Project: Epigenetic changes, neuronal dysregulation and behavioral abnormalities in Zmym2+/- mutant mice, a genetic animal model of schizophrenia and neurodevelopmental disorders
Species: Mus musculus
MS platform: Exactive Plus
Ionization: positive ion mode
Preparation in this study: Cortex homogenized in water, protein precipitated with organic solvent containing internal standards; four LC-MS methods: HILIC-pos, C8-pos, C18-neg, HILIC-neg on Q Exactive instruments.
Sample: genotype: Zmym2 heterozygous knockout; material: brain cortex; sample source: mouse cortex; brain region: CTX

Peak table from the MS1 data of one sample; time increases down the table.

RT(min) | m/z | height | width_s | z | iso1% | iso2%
6.02 | 269.211 | 9.0e4 | 2 | - | - | -
6.02 | 420.319 | 8.8e4 | 6 | - | - | -
6.02 | 552.256 | 7.2e4 | 1 | - | - | -
6.03 | 425.363 | 5.9e5 | 4 | - | - | -
6.03 | 502.374 | 1.6e5 | 4 | - | - | -
6.03 | 612.483 | 1.1e5 | 5 | - | - | -
6.03 | 710.556 | 8.9e4 | 5 | - | - | -
6.03 | 590.427 | 8.2e4 | 4 | - | - | -
6.03 | 460.258 | 2.6e5 | 5 | - | - | -
6.03 | 442.389 | 2.1e5 | 6 | - | - | -
6.03 | 433.330 | 1.3e5 | 4 | - | - | -
6.03 | 300.290 | 9.7e4 | 4 | - | - | -
6.03 | 696.541 | 8.6e4 | 4 | - | - | -
6.03 | 555.481 | 7.7e4 | 2 | - | - | -
6.03 | 388.254 | 7.7e4 | 2 | - | - | -
6.03 | 311.313 | 7.3e4 | 3 | - | - | -
6.04 | 447.345 | 2.7e5 | 5 | - | - | -
6.04 | 456.404 | 2.6e5 | 6 | - | - | -
6.04 | 343.212 | 9.9e4 | 6 | - | - | -
6.04 | 386.399 | 9.6e4 | 4 | - | - | -
6.04 | 546.400 | 9.0e4 | 4 | - | - | -
6.05 | 407.352 | 2.2e5 | 5 | - | - | -
6.05 | 426.366 | 1.5e5 | 5 | - | - | -
6.05 | 241.217 | 7.2e4 | 39 | - | - | -
6.05 | 457.408 | 9.6e4 | 3 | - | - | -
6.05 | 389.341 | 8.5e4 | 2 | - | - | -
6.06 | 401.341 | 4.2e5 | 4 | 1 | 24 | -
6.06 | 781.631 | 1.3e5 | 3 | - | - | -
6.06 | 382.280 | 8.1e4 | 2 | - | - | -
6.06 | 331.340 | 1.0e5 | 41 | - | - | -
6.07 | 405.334 | 7.6e4 | 5 | - | - | -
6.08 | 480.426 | 7.2e4 | 2 | - | - | -
6.08 | 712.578 | 1.3e5 | 7 | - | - | -
6.09 | 331.321 | 1.2e5 | 3 | - | - | -
6.09 | 348.347 | 8.6e4 | 3 | - | - | -
6.09 | 436.400 | 8.1e4 | 4 | - | - | -
6.10 | 434.170 | 9.1e4 | 29 | - | - | -
6.10 | 319.928 | 7.9e4 | 18 | - | - | -
6.10 | 370.295 | 7.6e4 | 43 | - | - | -
6.13 | 771.575 | 6.2e5 | 3 | 1 | 43 | 14
6.13 | 449.338 | 4.2e5 | 3 | 1 | 27 | 8
6.14 | 279.159 | 2.7e5 | 4 | - | - | -
6.14 | 429.241 | 2.7e5 | 3 | 1 | 29 | -
6.14 | 626.349 | 2.4e5 | 4 | 1 | 33 | -
6.14 | 803.544 | 8.6e4 | 2 | - | - | -
6.15 | 416.374 | 1.9e5 | 13 | 1 | 23 | -
6.16 | 358.308 | 5.9e5 | 3 | - | - | -
6.16 | 367.369 | 2.1e5 | 3 | 1 | 26 | -
6.16 | 409.293 | 7.4e4 | 5 | - | - | -
6.17 | 552.403 | 1.4e5 | 3 | 1 | 36 | -
6.18 | 407.314 | 1.3e5 | 9 | - | - | -
6.18 | 337.272 | 8.7e4 | 33 | - | - | -
6.18 | 379.283 | 7.4e4 | 10 | - | - | -
6.21 | 497.420 | 1.1e5 | 28 | - | - | -
6.22 | 367.319 | 8.6e4 | 4 | - | - | -
6.23 | 356.353 | 9.2e4 | 7 | - | - | -
6.23 | 402.358 | 7.7e5 | 4 | 1 | 24 | 4
6.23 | 388.342 | 4.8e5 | 4 | 1 | 23 | -
6.23 | 566.349 | 1.1e5 | 29 | - | - | -
6.24 | 259.191 | 9.7e4 | 4 | - | - | -
6.24 | 429.368 | 9.1e4 | 3 | - | - | -
6.25 | 351.288 | 1.4e5 | 4 | 1 | 22 | -
6.26 | 449.154 | 7.2e5 | 31 | - | - | -
6.26 | 369.352 | 1.6e5 | 3 | 1 | 31 | -
6.27 | 324.327 | 9.3e4 | 4 | - | - | -
6.28 | 354.270 | 2.5e5 | 31 | - | - | -
6.28 | 385.235 | 2.4e5 | 34 | 1 | 27 | -
6.28 | 450.158 | 1.7e5 | 29 | - | - | -
6.28 | 426.218 | 7.4e4 | 17 | - | - | -
6.30 | 395.314 | 6.1e5 | 4 | 1 | 25 | -
6.30 | 373.332 | 1.4e5 | 3 | 1 | 21 | -
6.30 | 369.241 | 8.3e4 | 28 | - | - | -
6.33 | 548.427 | 9.7e4 | 7 | 2 | 67 | -
6.33 | 464.387 | 1.1e5 | 3 | - | - | -
6.34 | 383.352 | 1.2e5 | 11 | 1 | 24 | -
6.34 | 427.355 | 1.2e5 | 3 | 1 | 32 | -
6.34 | 467.387 | 1.1e5 | 3 | - | - | -
6.34 | 567.381 | 7.3e4 | 3 | 1 | 37 | -
6.35 | 437.340 | 1.3e5 | 4 | 1 | 31 | -
6.35 | 397.347 | 7.5e4 | 4 | - | - | -
6.37 | 397.368 | 1.4e5 | 10 | 1 | 20 | -
6.37 | 427.282 | 1.1e5 | 11 | - | - | -
6.38 | 439.379 | 3.6e5 | 5 | 1 | 30 | -
6.38 | 470.421 | 2.2e5 | 6 | 1 | 36 | -
6.38 | 421.368 | 1.3e5 | 5 | 1 | 31 | -
6.38 | 461.360 | 2.6e5 | 4 | 1 | 28 | -
6.38 | 383.247 | 1.3e5 | 4 | 1 | 26 | -
6.38 | 408.204 | 8.8e4 | 4 | - | - | -
6.38 | 484.473 | 8.1e4 | 4 | - | - | -
6.38 | 533.419 | 7.8e4 | 16 | - | - | -
6.39 | 323.226 | 1.8e5 | 4 | 1 | 23 | -
6.39 | 554.479 | 1.7e5 | 53 | - | - | -
6.39 | 329.243 | 1.7e5 | 3 | 1 | 20 | -
6.39 | 391.213 | 1.6e5 | 4 | 1 | 19 | -
6.39 | 355.253 | 9.7e4 | 3 | - | - | -
6.39 | 629.479 | 7.9e4 | 4 | - | - | -
6.39 | 236.059 | 7.3e4 | 23 | - | - | -
6.39 | 405.300 | 2.6e5 | 10 | 1 | 29 | -
6.39 | 514.448 | 1.0e5 | 26 | 1 | 37 | -
6.39 | 419.350 | 9.3e4 | 5 | - | - | -
6.39 | 405.229 | 8.7e4 | 3 | - | - | -
6.39 | 397.231 | 7.6e4 | 4 | - | - | -
6.39 | 421.330 | 7.3e4 | 4 | - | - | -
6.40 | 432.333 | 9.6e4 | 3 | - | - | -
6.41 | 236.084 | 7.9e4 | 23 | - | - | -
6.43 | 343.321 | 1.4e5 | 9 | 1 | 26 | -
6.44 | 578.386 | 1.1e5 | 6 | 1 | 36 | -
6.45 | 372.347 | 8.0e4 | 10 | - | - | -
6.45 | 688.500 | 7.8e4 | 4 | 1 | 59 | -
6.45 | 367.319 | 5.6e5 | 4 | 1 | 24 | -
6.45 | 571.398 | 3.2e5 | 4 | 1 | 36 | -
6.45 | 355.321 | 2.3e5 | 8 | 1 | 29 | -
6.45 | 345.337 | 1.1e5 | 3 | - | - | -
6.45 | 566.442 | 7.7e4 | 4 | 1 | 33 | -
6.46 | 638.422 | 1.1e5 | 4 | 1 | 41 | -
6.46 | 385.347 | 2.7e5 | 4 | 1 | 33 | -
6.47 | 425.339 | 5.9e5 | 4 | 1 | 32 | -
6.47 | 312.326 | 4.6e5 | 3 | 1 | 21 | -
6.47 | 546.489 | 2.3e5 | 4 | 1 | 38 | -
6.47 | 334.308 | 1.1e5 | 3 | 1 | 25 | -
6.47 | 511.436 | 1.0e5 | 18 | - | - | -
6.47 | 568.471 | 7.7e4 | 3 | - | - | -
6.50 | 417.300 | 8.7e4 | 10 | - | - | -
6.51 | 355.070 | 1.0e5 | 3 | 1 | 29 | -
6.52 | 659.484 | 7.6e4 | 5 | 2 | 64 | -
6.52 | 409.329 | 3.5e5 | 8 | - | - | -
6.53 | 387.347 | 7.7e4 | 3 | - | - | -
6.53 | 371.102 | 1.8e5 | 5 | 1 | 26 | 16
6.53 | 637.469 | 7.9e4 | 4 | 2 | 72 | -
6.55 | 577.447 | 1.2e5 | 9 | 2 | 69 | -
6.56 | 593.442 | 9.7e4 | 3 | 2 | 52 | -
6.56 | 615.456 | 8.3e4 | 7 | - | - | -
6.56 | 407.313 | 1.1e5 | 5 | - | - | -
6.57 | 571.429 | 1.0e5 | 3 | 2 | 65 | -
6.57 | 378.337 | 9.7e4 | 3 | - | - | -
6.57 | 549.415 | 1.1e5 | 4 | - | - | -
6.58 | 385.331 | 2.3e5 | 5 | 1 | 26 | -
6.58 | 305.912 | 7.4e4 | 66 | - | - | -
6.58 | 568.494 | 1.6e5 | 42 | 1 | 40 | -
6.58 | 302.938 | 9.6e4 | 89 | - | - | -
6.58 | 527.402 | 9.5e4 | 4 | 2 | 74 | -
6.59 | 303.304 | 9.4e4 | 4 | - | - | -
6.59 | 719.636 | 9.2e4 | 3 | - | - | -
6.59 | 445.302 | 8.6e4 | 3 | - | - | -
6.59 | 505.388 | 1.6e5 | 3 | - | - | -
6.59 | 701.619 | 1.0e5 | 3 | 1 | 54 | -
6.59 | 397.398 | 1.0e5 | 4 | - | - | -
6.60 | 690.601 | 1.1e5 | 3 | 1 | 49 | -
6.60 | 437.447 | 9.8e4 | 4 | - | - | -
6.60 | 411.431 | 8.0e4 | 4 | - | - | -
6.60 | 321.315 | 6.4e5 | 3 | 1 | 25 | -
6.60 | 398.374 | 2.6e5 | 3 | 1 | 29 | -
6.60 | 718.632 | 1.2e5 | 4 | - | - | -
6.61 | 396.395 | 3.7e5 | 4 | - | - | -
6.61 | 421.335 | 1.2e5 | 8 | - | - | -
6.61 | 383.400 | 9.4e4 | 3 | - | - | -
6.61 | 552.428 | 3.3e5 | 4 | 1 | 17 | -
6.61 | 282.279 | 1.0e5 | 7 | - | - | -
6.61 | 226.217 | 8.1e4 | 10 | - | - | -
6.62 | 397.379 | 9.3e4 | 3 | - | - | -
6.62 | 414.431 | 1.4e5 | 3 | 1 | 32 | -
6.62 | 347.295 | 9.7e4 | 4 | - | - | -
6.63 | 483.377 | 7.3e4 | 3 | 2 | 59 | -
6.63 | 436.413 | 8.7e4 | 3 | - | - | -
6.64 | 712.413 | 7.2e4 | 3 | - | - | -
6.64 | 425.303 | 7.6e5 | 3 | 1 | 30 | -
6.64 | 795.669 | 6.0e5 | 2 | 1 | 49 | 15
6.64 | 729.405 | 1.8e5 | 3 | - | - | -
6.64 | 295.300 | 1.7e5 | 3 | - | - | -
6.65 | 644.426 | 7.7e5 | 3 | 1 | 39 | 9
6.65 | 435.345 | 1.5e5 | 11 | - | - | -
6.65 | 494.307 | 1.1e5 | 3 | - | - | -
6.65 | 477.317 | 7.5e4 | 3 | - | - | -
6.65 | 313.311 | 7.3e4 | 3 | - | - | -
6.65 | 767.637 | 7.2e4 | 4 | - | - | -
6.65 | 570.437 | 7.4e4 | 7 | - | - | -
6.66 | 479.178 | 1.3e5 | 3 | - | - | -
6.67 | 478.178 | 2.7e5 | 3 | - | - | -
6.68 | 371.102 | 1.7e5 | 6 | - | - | -
6.68 | 411.383 | 1.3e5 | 9 | - | - | -
6.69 | 452.365 | 2.7e5 | 11 | - | - | -
6.69 | 453.394 | 2.7e5 | 5 | 1 | 30 | -
6.69 | 435.384 | 1.0e5 | 5 | - | - | -
6.69 | 855.654 | 8.1e4 | 7 | - | - | -
6.70 | 420.383 | 1.0e5 | 5 | - | - | -
6.70 | 475.377 | 1.2e5 | 5 | - | - | -
6.70 | 799.606 | 1.2e5 | 12 | 1 | 58 | -
6.71 | 492.404 | 1.6e5 | 10 | - | - | -
6.71 | 628.195 | 5.6e5 | 3 | 1 | 60 | 41
6.72 | 423.344 | 1.7e5 | 4 | - | - | -
6.72 | 518.421 | 1.7e5 | 10 | 1 | 44 | -
6.72 | 854.652 | 1.2e5 | 7 | - | - | -
6.72 | 771.576 | 9.3e4 | 13 | - | - | -
6.72 | 860.610 | 6.2e5 | 7 | - | - | -
6.72 | 293.175 | 2.2e5 | 10 | - | - | -
6.72 | 411.363 | 8.9e4 | 3 | 1 | 32 | -
6.72 | 223.064 | 7.3e4 | 34 | - | - | -
6.74 | 861.613 | 2.3e5 | 7 | - | - | -
6.74 | 288.922 | 1.1e5 | 63 | - | - | -
6.74 | 606.468 | 1.2e5 | 8 | 2 | 78 | -
6.75 | 656.386 | 9.7e4 | 10 | - | - | -
6.75 | 275.164 | 2.8e5 | 9 | - | - | -
6.75 | 419.339 | 1.5e5 | 7 | - | - | -
6.76 | 655.384 | 3.8e5 | 11 | - | - | -
6.76 | 568.192 | 2.1e5 | 4 | 1 | 55 | 41
6.76 | 444.307 | 7.5e4 | 11 | - | - | -
6.77 | 243.942 | 9.1e4 | 53 | - | - | -
6.78 | 385.347 | 2.0e5 | 3 | - | - | -
6.78 | 416.374 | 1.9e5 | 12 | - | - | -
6.78 | 843.648 | 9.5e4 | 4 | 1 | 68 | -
6.78 | 638.422 | 1.5e5 | 4 | - | - | -
6.78 | 402.373 | 1.0e5 | 4 | - | - | -
6.78 | 400.352 | 9.3e4 | 12 | - | - | -
6.78 | 508.458 | 9.1e4 | 4 | - | - | -
6.79 | 425.339 | 6.0e5 | 4 | 1 | 32 | -
6.79 | 386.350 | 8.4e4 | 3 | - | - | -
6.80 | 444.405 | 1.9e5 | 15 | - | - | -
6.80 | 420.405 | 1.2e5 | 3 | - | - | -
6.80 | 464.431 | 1.0e5 | 4 | 1 | 35 | -
6.81 | 359.352 | 7.5e4 | 3 | - | - | -
6.83 | 430.389 | 2.0e5 | 11 | 1 | 27 | -
6.85 | 580.434 | 1.6e5 | 4 | 1 | 41 | 21
6.87 | 409.368 | 1.0e5 | 10 | 1 | 35 | -
6.87 | 425.215 | 2.7e5 | 87 | - | - | -
6.87 | 385.331 | 2.0e5 | 8 | - | - | -
6.87 | 489.313 | 1.8e5 | 4 | 1 | 28 | -
6.92 | 652.438 | 3.1e5 | 3 | 1 | 44 | 10
6.92 | 416.389 | 1.0e5 | 3 | 1 | 26 | -
6.92 | 512.504 | 6.1e5 | 3 | 1 | 35 | -
6.93 | 399.362 | 1.6e5 | 4 | - | - | -
6.93 | 635.490 | 1.4e5 | 10 | - | - | -
6.93 | 352.358 | 8.1e4 | 3 | - | - | -
6.95 | 455.314 | 4.4e5 | 13 | - | - | -
6.96 | 635.992 | 9.6e4 | 7 | - | - | -
6.97 | 456.317 | 1.3e5 | 14 | - | - | -
6.98 | 464.374 | 1.9e5 | 13 | - | - | -
6.98 | 423.345 | 1.8e5 | 5 | - | - | -
6.99 | 421.331 | 1.0e5 | 3 | - | - | -
7.00 | 399.347 | 4.4e5 | 5 | 1 | 28 | -
7.00 | 434.335 | 2.7e5 | 12 | - | - | -
7.00 | 425.399 | 9.7e4 | 10 | - | - | -
7.01 | 467.410 | 2.4e5 | 6 | 1 | 36 | -
7.01 | 498.452 | 1.5e5 | 13 | - | - | -
7.01 | 449.399 | 8.4e4 | 5 | - | - | -
7.01 | 488.395 | 2.5e5 | 3 | - | - | -
7.01 | 489.393 | 1.2e5 | 5 | 1 | 30 | 28
7.02 | 493.350 | 1.3e5 | 4 | 1 | 32 | -
7.02 | 236.084 | 7.6e4 | 41 | - | - | -
7.03 | 405.313 | 7.2e4 | 3 | - | - | -
7.03 | 367.336 | 1.4e5 | 3 | - | - | -
7.04 | 458.421 | 2.0e5 | 13 | - | - | -
7.07 | 236.059 | 7.8e4 | 42 | - | - | -
7.13 | 383.331 | 5.0e5 | 4 | 1 | 30 | -
7.13 | 437.361 | 4.5e5 | 5 | 1 | 28 | -
7.14 | 400.379 | 1.2e5 | 8 | - | - | -
7.14 | 405.313 | 1.2e5 | 4 | 1 | 37 | -
7.14 | 446.421 | 7.2e4 | 4 | 1 | 31 | -
7.14 | 383.352 | 3.2e5 | 7 | 1 | 24 | -
7.14 | 405.334 | 1.2e5 | 7 | - | - | -
7.15 | 664.511 | 1.2e5 | 8 | 2 | 69 | -
7.15 | 395.351 | 9.4e4 | 5 | - | - | -
7.16 | 362.340 | 3.3e5 | 3 | 1 | 27 | -
7.16 | 934.641 | 1.7e5 | 3 | 1 | 66 | 22
7.16 | 371.400 | 1.6e5 | 3 | 1 | 24 | -
7.16 | 939.597 | 1.5e5 | 3 | 1 | 58 | 22
7.16 | 575.423 | 9.7e4 | 4 | 1 | 41 | -
7.17 | 955.571 | 1.0e5 | 3 | 1 | 54 | 30
7.24 | 479.372 | 1.3e5 | 9 | 1 | 29 | -
7.24 | 503.302 | 1.7e5 | 10 | - | - | -
7.24 | 463.377 | 2.4e5 | 8 | - | - | -
7.25 | 498.347 | 1.6e5 | 11 | 1 | 39 | -
7.26 | 388.355 | 4.4e5 | 4 | 1 | 26 | -
7.26 | 397.416 | 1.9e5 | 3 | 1 | 33 | -
7.26 | 439.355 | 1.0e5 | 4 | 1 | 35 | -
7.27 | 367.336 | 1.1e5 | 4 | 1 | 33 | -
7.29 | 407.329 | 1.5e5 | 3 | - | - | -
7.29 | 385.347 | 4.7e5 | 4 | 1 | 29 | -
7.30 | 426.394 | 8.1e4 | 9 | - | - | -
7.31 | 446.421 | 1.1e5 | 4 | 1 | 39 | -
7.32 | 453.335 | 1.8e5 | 3 | 1 | 29 | -
7.32 | 415.379 | 4.3e5 | 3 | 1 | 19 | -
7.32 | 432.405 | 4.3e5 | 3 | 1 | 30 | -
7.32 | 650.443 | 1.4e5 | 3 | 1 | 42 | -
7.32 | 693.532 | 1.2e5 | 7 | 2 | 62 | -
7.32 | 503.408 | 8.3e4 | 5 | 1 | 30 | -
7.32 | 552.198 | 1.4e5 | 3 | 1 | 46 | 35
7.32 | 465.393 | 1.2e5 | 6 | 1 | 29 | -
7.35 | 252.046 | 2.7e5 | 49 | - | - | -
7.36 | 449.361 | 1.9e5 | 4 | - | - | -
7.37 | 429.373 | 9.7e4 | 3 | - | - | -
7.37 | 234.951 | 9.0e4 | 66 | - | - | -
7.38 | 470.333 | 2.7e5 | 4 | - | - | -
7.38 | 505.401 | 9.0e4 | 3 | 1 | 40 | -
7.38 | 485.304 | 8.6e4 | 3 | 1 | 36 | -
7.39 | 478.389 | 3.2e5 | 4 | 1 | 31 | -
7.41 | 467.292 | 1.0e5 | 3 | 1 | 30 | -
7.41 | 445.311 | 9.0e4 | 3 | - | - | -
7.43 | 236.084 | 7.2e4 | 11 | - | - | -
7.44 | 270.978 | 1.1e5 | 51 | - | - | -
7.44 | 494.566 | 9.5e4 | 5 | 1 | 35 | -
7.46 | 238.067 | 4.9e5 | 83 | 1 | 12 | -
7.47 | 540.535 | 4.7e5 | 6 | 1 | 36 | -
7.47 | 464.144 | 8.1e4 | 5 | - | - | -
7.48 | 702.214 | 4.0e5 | 3 | 1 | 65 | 48
7.48 | 397.368 | 2.4e5 | 13 | - | - | -
7.48 | 437.399 | 1.4e5 | 10 | 1 | 43 | -
7.48 | 792.575 | 1.3e5 | 3 | - | - | -
7.48 | 610.540 | 1.3e5 | 23 | - | - | -
7.48 | 414.394 | 9.0e4 | 12 | - | - | -
7.48 | 540.499 | 8.7e4 | 34 | - | - | -
7.48 | 542.478 | 2.3e5 | 10 | - | - | -
7.48 | 584.489 | 1.9e5 | 10 | - | - | -
7.48 | 836.544 | 1.2e5 | 10 | - | - | -
7.48 | 524.568 | 9.7e4 | 54 | - | - | -
7.49 | 462.147 | 3.0e5 | 5 | 1 | 38 | -
7.49 | 393.336 | 1.0e5 | 10 | - | - | -
7.49 | 760.585 | 1.0e5 | 3 | - | - | -
7.49 | 493.426 | 9.5e4 | 8 | - | - | -
7.49 | 445.120 | 8.0e4 | 5 | - | - | -
7.49 | 413.363 | 4.2e5 | 8 | - | - | -
7.49 | 441.394 | 2.4e5 | 9 | - | - | -
7.49 | 497.421 | 1.5e5 | 8 | - | - | -
7.49 | 612.484 | 1.1e5 | 10 | - | - | -
7.49 | 419.388 | 1.1e5 | 6 | - | - | -
7.49 | 280.103 | 1.1e5 | 9 | - | - | -
7.49 | 521.457 | 1.0e5 | 9 | - | - | -
7.49 | 439.415 | 1.0e5 | 10 | - | - | -
7.49 | 798.565 | 9.8e4 | 6 | - | - | -
7.49 | 598.469 | 9.7e4 | 10 | - | - | -
7.49 | 570.438 | 8.4e4 | 10 | - | - | -
7.49 | 579.499 | 8.3e4 | 11 | - | - | -
7.49 | 399.311 | 7.7e4 | 7 | - | - | -
7.49 | 391.357 | 7.5e4 | 11 | - | - | -
7.50 | 608.465 | 7.5e5 | 4 | 1 | 36 | 11
7.50 | 399.347 | 3.1e5 | 10 | 1 | 21 | -
7.50 | 640.552 | 1.9e5 | 11 | - | - | -
7.50 | 483.405 | 1.5e5 | 8 | - | - | -
7.50 | 302.269 | 1.3e5 | 21 | - | - | -
7.50 | 477.430 | 1.2e5 | 6 | - | - | -
7.50 | 435.345 | 1.2e5 | 13 | - | - | -
7.50 | 500.395 | 1.2e5 | 9 | - | - | -
7.50 | 423.384 | 9.7e4 | 13 | - | - | -
7.50 | 454.425 | 7.9e4 | 7 | - | - | -
7.50 | 518.405 | 7.7e4 | 7 | - | - | -
7.50 | 535.436 | 7.5e4 | 11 | - | - | -
7.50 | 483.368 | 7.3e4 | 7 | - | - | -
7.50 | 557.461 | 7.2e4 | 12 | - | - | -
7.50 | 820.699 | 1.2e5 | 5 | - | - | -
7.50 | 407.351 | 1.1e5 | 11 | - | - | -
7.50 | 986.871 | 9.7e4 | 3 | - | - | -
7.50 | 547.434 | 9.7e4 | 11 | - | - | -
7.50 | 481.389 | 9.6e4 | 10 | - | - | -
7.50 | 537.488 | 9.4e4 | 8 | - | - | -
7.50 | 379.320 | 9.2e4 | 10 | - | - | -
7.50 | 430.889 | 8.7e4 | 18 | - | - | -
7.50 | 794.195 | 8.5e4 | 2 | - | - | -
7.50 | 452.355 | 8.4e4 | 4 | - | - | -
7.50 | 426.367 | 8.3e4 | 7 | - | - | -
7.50 | 609.509 | 8.2e4 | 8 | - | - | -
7.50 | 354.373 | 7.2e4 | 3 | - | - | -
7.51 | 387.362 | 3.4e5 | 4 | - | - | -
7.51 | 341.305 | 3.4e5 | 12 | - | - | -
7.51 | 792.691 | 2.7e5 | 2 | 2 | 104 | -
7.51 | 552.197 | 2.5e5 | 3 | 1 | 51 | 31
7.51 | 495.441 | 2.4e5 | 11 | 1 | 36 | -
7.51 | 469.425 | 2.1e5 | 6 | - | - | -
7.51 | 626.536 | 1.9e5 | 11 | - | - | -
7.51 | 386.378 | 1.8e5 | 5 | - | - | -
7.51 | 481.425 | 1.8e5 | 11 | 1 | 30 | -
7.51 | 570.475 | 1.7e5 | 11 | - | - | -
7.51 | 287.273 | 1.4e5 | 4 | - | - | -
7.51 | 710.593 | 1.3e5 | 11 | - | - | -
7.51 | 233.226 | 1.0e5 | 3 | - | - | -
7.51 | 285.258 | 9.4e4 | 3 | - | - | -
7.51 | 495.405 | 9.2e4 | 12 | - | - | -
7.51 | 273.258 | 9.2e4 | 3 | - | - | -
7.51 | 299.273 | 8.2e4 | 2 | - | - | -
7.51 | 511.400 | 7.7e4 | 7 | - | - | -
7.51 | 549.488 | 7.4e4 | 10 | - | - | -
7.51 | 614.500 | 7.3e4 | 5 | - | - | -
7.51 | 821.696 | 4.6e5 | 5 | 1 | 59 | 35
7.51 | 985.869 | 1.4e5 | 2 | 2 | 107 | -
7.51 | 313.288 | 1.1e5 | 3 | - | - | -
7.51 | 734.570 | 1.1e5 | 3 | - | - | -
7.51 | 599.509 | 1.1e5 | 8 | 1 | 61 | -
7.51 | 523.436 | 1.0e5 | 11 | - | - | -
7.51 | 229.195 | 9.9e4 | 3 | - | - | -
7.51 | 867.704 | 9.9e4 | 2 | - | - | -
7.51 | 613.523 | 9.2e4 | 11 | - | - | -
7.51 | 656.546 | 7.9e4 | 9 | - | - | -
7.51 | 696.542 | 7.6e4 | 12 | - | - | -
7.51 | 351.289 | 7.2e4 | 13 | - | - | -
7.52 | 453.351 | 4.2e5 | 4 | 1 | 32 | -
7.52 | 243.211 | 3.4e5 | 4 | 1 | 21 | -
7.52 | 525.452 | 2.0e5 | 9 | - | - | -
7.52 | 401.378 | 1.7e5 | 5 | - | - | -
7.52 | 509.420 | 1.2e5 | 9 | - | - | -
7.52 | 584.453 | 1.1e5 | 9 | - | - | -
7.52 | 519.403 | 8.6e4 | 11 | - | - | -
7.52 | 451.415 | 7.2e4 | 7 | - | - | -
